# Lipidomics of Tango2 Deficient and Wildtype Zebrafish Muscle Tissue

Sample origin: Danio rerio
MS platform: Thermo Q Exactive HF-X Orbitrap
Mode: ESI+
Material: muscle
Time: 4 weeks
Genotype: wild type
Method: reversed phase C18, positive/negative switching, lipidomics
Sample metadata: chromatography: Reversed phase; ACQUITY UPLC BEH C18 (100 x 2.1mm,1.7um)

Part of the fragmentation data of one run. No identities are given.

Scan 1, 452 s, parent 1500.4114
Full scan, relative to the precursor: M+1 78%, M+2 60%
**main peaks (above 25% of base peak)** 149.0449, 167.0558, 221.0850, 225.0433, 239.0953, 285.0097, 299.0620, 355.0706, 359.0290
**other peaks (below 25%)** 119.0860, 135.0807, 168.0560, 226.0431, 227.0222, 240.0951, 241.0934, 266.9999, 281.0516, 286.0104, 295.1343, 300.0625, 301.0590, 341.0194, 344.9756, 345.9748, 355.1185, 356.0703, 357.0680, 360.0294, 361.0259, 415.0371, 416.0345, 418.9934, 429.0888, 430.0894, 710.0573

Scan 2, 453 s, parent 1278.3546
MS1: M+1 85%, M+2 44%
**main peaks (above 25% of base peak)** 149.0449, 167.0558, 221.0847, 225.0432, 239.0952, 285.0100, 299.0620, 300.0625, 355.0706, 359.0287
**other peaks (below 25%)** 91.0580, 168.0551, 222.0877, 226.0443, 227.0435, 240.0959, 241.0928, 281.0521, 286.0110, 287.0075, 295.1063, 301.0610, 341.0164, 344.9783, 356.0705, 357.0698, 359.0749, 360.0291, 361.0269, 369.0215, 415.0353, 416.0413, 418.9991, 419.9984, 429.0892, 430.0889

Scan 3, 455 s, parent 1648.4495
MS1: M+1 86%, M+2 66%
**main peaks (above 25% of base peak)** 149.0451, 167.0562, 221.0851, 225.0433, 239.0952, 285.0098, 299.0619, 355.0703, 359.0292
**other peaks (below 25%)** 168.0555, 226.0441, 227.0214, 227.0435, 240.0951, 241.0937, 268.9786, 281.0518, 287.0084, 295.1041, 299.8321, 300.0624, 301.0609, 341.0200, 342.9966, 344.9765, 356.0700, 357.0692, 360.0283, 361.0274, 415.0363, 416.0346, 418.9941, 429.0889, 430.0891, 712.6698, 948.2712

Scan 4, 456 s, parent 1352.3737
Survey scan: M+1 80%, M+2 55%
**main peaks (above 25% of base peak)** 149.0452, 167.0557, 225.0432, 239.0952, 285.0096, 299.0623, 300.0623, 355.0704, 359.0286
**other peaks (below 25%)** 168.0566, 221.0842, 222.0862, 226.0447, 227.0226, 240.0962, 241.0928, 281.0511, 286.0125, 287.0067, 295.1033, 301.0597, 341.0203, 344.9767, 345.9777, 356.0721, 357.0684, 360.0298, 361.0277, 415.0371, 416.0379, 417.0341, 418.9973, 419.9973, 429.0909, 430.0896, 1294.4736

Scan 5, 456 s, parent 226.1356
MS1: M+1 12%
**main peaks (above 25% of base peak)** 226.1358
**other peaks (below 25%)** 151.0876, 208.1245

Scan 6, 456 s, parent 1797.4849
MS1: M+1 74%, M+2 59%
**main peaks (above 25% of base peak)** 149.0453, 167.0555, 221.0845, 225.0433, 239.0952, 285.0090, 299.0624, 300.0624, 355.0710, 359.0289
**other peaks (below 25%)** 150.0452, 168.0562, 222.0870, 226.0438, 227.0206, 227.0428, 240.0956, 241.0934, 281.0509, 286.0117, 301.0607, 301.6197, 341.0192, 344.9761, 356.0707, 357.0687, 360.0298, 361.0282, 415.0362, 416.0348, 418.9938, 419.9970, 429.0881, 430.0920, 712.6095, 1508.6506

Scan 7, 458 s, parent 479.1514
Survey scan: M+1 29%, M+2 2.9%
**main peaks (above 25% of base peak)** 97.0112
**other peaks (below 25%)** 216.8919, 479.1516

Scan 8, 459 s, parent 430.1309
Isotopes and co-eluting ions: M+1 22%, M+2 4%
**main peaks (above 25% of base peak)** 97.0112
**other peaks (below 25%)** 215.9760, 430.1321

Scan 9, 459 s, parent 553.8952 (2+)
**main peaks (above 25% of base peak)** 123.1171, 202.1076, 340.3213, 453.8431, 553.8956
**other peaks (below 25%)** 81.0706, 84.0813, 95.0861, 102.0917, 109.1014, 145.0500, 162.0762, 166.1595, 203.1108, 227.1398, 228.1240, 245.1502, 283.2635, 284.1856, 284.2182, 285.1826, 300.2910, 341.3252, 353.2925, 353.7939, 366.3373, 402.2146, 454.3447, 485.2850, 540.4269, 685.3906, 686.3936, 702.4460, 823.6050, 824.6129, 866.6439

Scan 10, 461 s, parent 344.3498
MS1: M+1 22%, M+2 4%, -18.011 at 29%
**main peaks (above 25% of base peak)** 344.3503
**other peaks (below 25%)** 216.8057, 240.2328, 241.2357

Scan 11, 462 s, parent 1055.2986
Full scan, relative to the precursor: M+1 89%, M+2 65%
**main peaks (above 25% of base peak)** 73.0475, 91.0580, 149.0450, 167.0557, 221.0843, 225.0432, 239.0954, 285.0101, 299.0616, 300.0624, 355.0702, 356.0708, 359.0294, 360.0293
**other peaks (below 25%)** 150.0459, 168.0556, 222.0863, 226.0440, 227.0223, 240.0965, 268.9785, 281.0522, 282.0534, 286.0115, 299.0226, 324.9872, 341.0168, 342.0179, 344.9768, 345.9788, 400.9863, 415.0357, 416.0380, 418.9969, 429.0889, 430.0904

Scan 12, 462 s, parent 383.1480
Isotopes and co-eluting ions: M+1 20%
**main peaks (above 25% of base peak)** 343.1356, 383.1481
**other peaks (below 25%)** 57.0706, 60.9212, 81.0705, 95.0862, 109.1018, 210.0901, 301.6817, 327.0777, 360.0308, 363.1420
